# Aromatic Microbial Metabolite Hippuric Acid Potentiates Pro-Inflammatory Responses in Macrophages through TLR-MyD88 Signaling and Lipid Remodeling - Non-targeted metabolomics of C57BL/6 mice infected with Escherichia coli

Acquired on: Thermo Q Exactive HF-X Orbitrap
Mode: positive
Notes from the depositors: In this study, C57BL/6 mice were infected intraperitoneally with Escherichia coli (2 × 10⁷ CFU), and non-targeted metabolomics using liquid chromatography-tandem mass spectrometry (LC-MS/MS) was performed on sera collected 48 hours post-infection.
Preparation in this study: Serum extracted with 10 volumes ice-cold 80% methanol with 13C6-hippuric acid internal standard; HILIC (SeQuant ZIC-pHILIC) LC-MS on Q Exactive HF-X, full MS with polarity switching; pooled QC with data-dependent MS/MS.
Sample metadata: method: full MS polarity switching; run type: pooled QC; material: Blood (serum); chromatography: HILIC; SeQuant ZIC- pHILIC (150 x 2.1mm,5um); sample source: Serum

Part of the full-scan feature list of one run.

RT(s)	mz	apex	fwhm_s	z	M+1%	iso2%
795	88.076	6.2e6	24	-	-	-
795	61.040	1.9e6	31	-	-	-
797	165.088	3.5e6	11	-	-	-
797	195.123	1.3e6	23	-	-	-
797	222.113	3.9e5	409	-	-	-
800	172.134	2.6e6	23	-	-	-
800	127.076	3.4e5	69	-	-	-
801	59.061	5.6e6	11	-	-	-
801	171.113	4.7e6	17	-	-	-
802	194.085	6.8e6	6	-	-	-
802	147.113	1.3e6	3	-	-	-
803	214.091	4.1e6	60	-	-	-
806	110.072	6.9e6	21	-	-	-
806	165.088	5.7e6	9	-	-	-
806	160.076	3.3e6	6	-	-	-
809	212.102	9.0e5	146	-	-	-
810	122.081	7.3e6	9	-	-	-
811	152.129	3.1e6	19	-	-	-
811	155.127	2.8e6	5	-	-	-
812	177.103	4.5e6	7	-	-	-
812	147.117	6.3e5	10	-	-	-
812	675.006	5.6e5	16	-	-	-
812	164.085	3.8e5	36	-	-	-
812	169.095	3.1e5	10	-	-	-
814	214.091	4.9e6	10	-	-	-
814	499.041	2.0e6	17	-	-	-
814	53.023	1.0e6	319	-	-	-
814	53.024	7.7e5	320	-	-	-
814	239.106	5.4e5	19	-	-	-
814	158.081	4.4e5	55	-	-	-
815	155.127	4.4e6	5	-	-	-
815	358.201	1.5e6	11	1	15	-
815	323.077	1.2e6	16	1	9	-
815	137.104	9.3e5	12	-	-	-
815	129.103	9.2e5	11	-	-	-
815	212.090	8.7e5	42	-	-	-
815	85.084	7.0e5	12	-	-	-
815	90.095	6.0e5	11	-	-	-
815	521.023	3.5e5	16	-	-	-
815	174.124	3.3e5	11	-	-	-
815	112.076	2.9e5	15	-	-	-
816	148.110	6.2e5	11	-	-	-
816	345.059	4.5e5	15	-	-	-
817	155.127	4.1e6	7	-	-	-
817	152.128	3.2e6	19	-	-	-
817	130.089	3.5e5	8	-	-	-
818	157.080	3.7e6	20	-	-	-
818	195.123	1.3e6	14	-	-	-
818	157.074	6.4e5	21	-	-	-
818	191.103	2.7e5	14	-	-	-
819	122.081	7.2e6	18	-	-	-
819	88.076	6.0e6	16	-	-	-
819	171.113	5.0e6	14	-	-	-
819	214.091	4.5e6	44	-	-	-
819	118.079	1.2e6	59	-	-	-
819	111.075	4.8e5	37	-	-	-
821	212.090	7.1e5	29	-	-	-
824	94.065	2.7e5	289	-	-	-
825	88.076	5.9e6	15	-	-	-
825	91.054	1.7e6	23	-	-	-
825	175.119	1.5e6	5	-	-	-
829	195.123	1.1e6	8	-	-	-
829	536.886	2.8e5	23	-	-	-
832	161.079	2.4e6	37	-	-	-
836	388.191	3.1e5	38	-	-	-
837	175.113	4.4e5	17	-	-	-
838	175.114	8.6e5	17	-	-	-
841	176.117	3.1e6	7	-	-	-
841	175.127	3.4e5	15	-	-	-
842	170.093	2.9e6	25	-	-	-
842	130.098	2.0e6	14	1	7	-
842	176.967	4.0e5	36	-	-	-
842	184.131	3.0e5	12	-	-	-
843	194.085	7.2e6	10	-	-	-
843	116.071	2.2e6	16	1	6	-
843	158.093	1.5e6	14	1	7	-
843	184.124	1.0e6	14	-	-	-
843	112.087	7.4e5	62	-	-	-
844	165.089	5.4e6	9	-	-	-
844	152.129	3.2e6	58	-	-	-
845	175.124	1.6e6	15	1	5	46
845	386.207	1.4e6	14	1	14	-
845	175.139	3.7e5	15	-	-	-
847	195.123	1.1e6	48	-	-	-
847	253.023	4.0e5	83	-	-	-
849	91.054	1.6e6	44	-	-	-
849	212.102	7.4e5	62	-	-	-
849	176.976	4.7e5	71	-	-	-
849	156.081	3.7e5	45	-	-	-
850	198.954	3.2e6	5	-	-	-
850	175.101	3.2e5	20	-	-	-
851	374.905	4.5e5	125	-	-	-
852	189.135	7.6e5	14	-	-	-
853	59.061	5.8e6	25	-	-	-
853	212.090	6.2e5	12	-	-	-
854	88.076	5.7e6	8	-	-	-
857	394.892	6.1e5	122	-	-	-
858	212.091	8.3e5	11	-	-	-
859	144.983	2.1e6	133	-	-	-
859	176.968	4.4e5	27	-	-	-
859	156.073	2.8e5	35	-	-	-
860	88.076	6.3e6	7	-	-	-
863	61.040	1.8e6	7	-	-	-
864	550.869	5.6e5	121	-	-	-
864	176.967	4.4e5	23	-	-	-
864	415.932	3.2e5	122	-	-	-
866	214.091	3.4e6	65	-	-	-
866	528.900	2.3e6	121	-	-	-
867	118.087	6.5e6	106	-	-	-
867	210.080	2.9e5	271	-	-	-
868	172.134	2.6e6	18	-	-	-
868	704.864	5.2e5	119	-	-	-
868	353.939	4.0e5	123	-	-	-
869	175.119	4.7e6	9	-	-	-
870	194.085	7.2e6	6	-	-	-
870	88.076	6.3e6	17	-	-	-
870	61.040	1.9e6	6	-	-	-
871	149.024	7.2e6	25	-	-	-
871	144.983	2.2e6	19	-	-	-
872	168.069	4.0e5	16	-	-	-
875	210.061	2.7e5	90	-	-	-
877	173.137	2.9e5	268	-	-	-
879	198.954	3.5e6	44	-	-	-
880	152.129	3.2e6	12	-	-	-
880	212.090	6.6e5	38	-	-	-
880	212.091	5.2e5	15	-	-	-
883	172.134	2.4e6	12	-	-	-
883	91.054	1.4e6	10	-	-	-
884	61.040	1.9e6	16	-	-	-
889	59.061	7.3e6	11	-	-	-
889	88.076	5.9e6	11	-	-	-
889	110.072	3.4e6	25	-	-	-
893	152.128	3.4e6	20	-	-	-
893	411.919	3.1e5	120	-	-	-
894	59.061	6.5e6	10	-	-	-
894	144.982	2.2e6	8	-	-	-
895	172.134	2.5e6	16	-	-	-
896	195.123	8.4e5	5	-	-	-
897	194.085	6.7e6	10	-	-	-
900	144.982	2.2e6	6	-	-	-
901	61.040	1.9e6	18	-	-	-
903	165.089	2.0e6	7	-	-	-
904	176.967	4.1e5	33	-	-	-
905	91.055	1.5e6	76	-	-	-
906	172.134	2.5e6	10	-	-	-
907	253.965	2.8e5	96	-	-	-
910	212.090	6.6e5	36	-	-	-
911	212.103	4.1e5	16	-	-	-
912	165.089	1.6e6	6	-	-	-
912	552.846	9.2e5	121	-	-	-
912	254.949	5.3e5	122	-	-	-
915	194.085	7.2e6	7	-	-	-
917	122.082	7.2e6	14	-	-	-
917	88.076	5.6e6	12	-	-	-
920	114.092	7.3e6	8	-	-	-
920	194.085	7.1e6	5	-	-	-
921	144.983	2.2e6	6	-	-	-
922	88.076	5.7e6	6	-	-	-
922	172.134	2.5e6	25	-	-	-
922	212.091	6.5e5	23	-	-	-
923	171.113	4.8e6	74	-	-	-
923	195.123	8.8e5	35	-	-	-
923	376.894	3.2e5	112	-	-	-
926	152.129	3.1e6	18	-	-	-
926	110.072	1.3e6	24	-	-	-
926	213.095	4.8e5	102	-	-	-
926	214.928	3.4e5	83	-	-	-
927	214.091	3.4e6	14	-	-	-
928	217.108	2.7e6	39	-	-	-
929	212.102	6.3e5	53	-	-	-
929	176.976	3.6e5	41	-	-	-
930	114.092	7.3e6	12	-	-	-
930	259.967	4.2e5	123	-	-	-
932	88.076	6.0e6	16	-	-	-
932	86.060	8.9e5	76	-	-	-
934	239.140	4.4e6	28	-	-	-
934	61.040	1.8e6	15	-	-	-
936	152.129	3.2e6	6	-	-	-
937	149.024	6.5e6	34	-	-	-
937	235.967	7.2e5	155	-	-	-
938	118.087	6.2e6	12	-	-	-
938	144.983	2.5e6	18	-	-	-
938	123.041	9.6e5	298	-	-	-
938	195.123	8.0e5	24	-	-	-
938	574.828	3.4e5	99	-	-	-
939	172.134	2.5e6	25	-	-	-
941	59.061	2.9e6	17	-	-	-
941	61.040	1.7e6	19	-	-	-
941	190.108	1.5e6	14	-	-	-
941	550.882	8.8e5	120	-	-	-
941	276.931	2.8e5	8	-	-	-
943	374.918	2.7e6	52	1	3	-
944	396.900	2.3e6	7	-	-	-
944	572.864	8.1e5	8	-	-	-
945	418.882	1.7e6	7	-	-	-
945	173.081	7.3e5	16	1	13	-
945	594.846	5.9e5	6	-	-	-
945	616.828	4.9e5	6	-	-	-
945	127.112	4.0e5	383	-	-	-
946	128.954	4.7e6	3	-	-	-
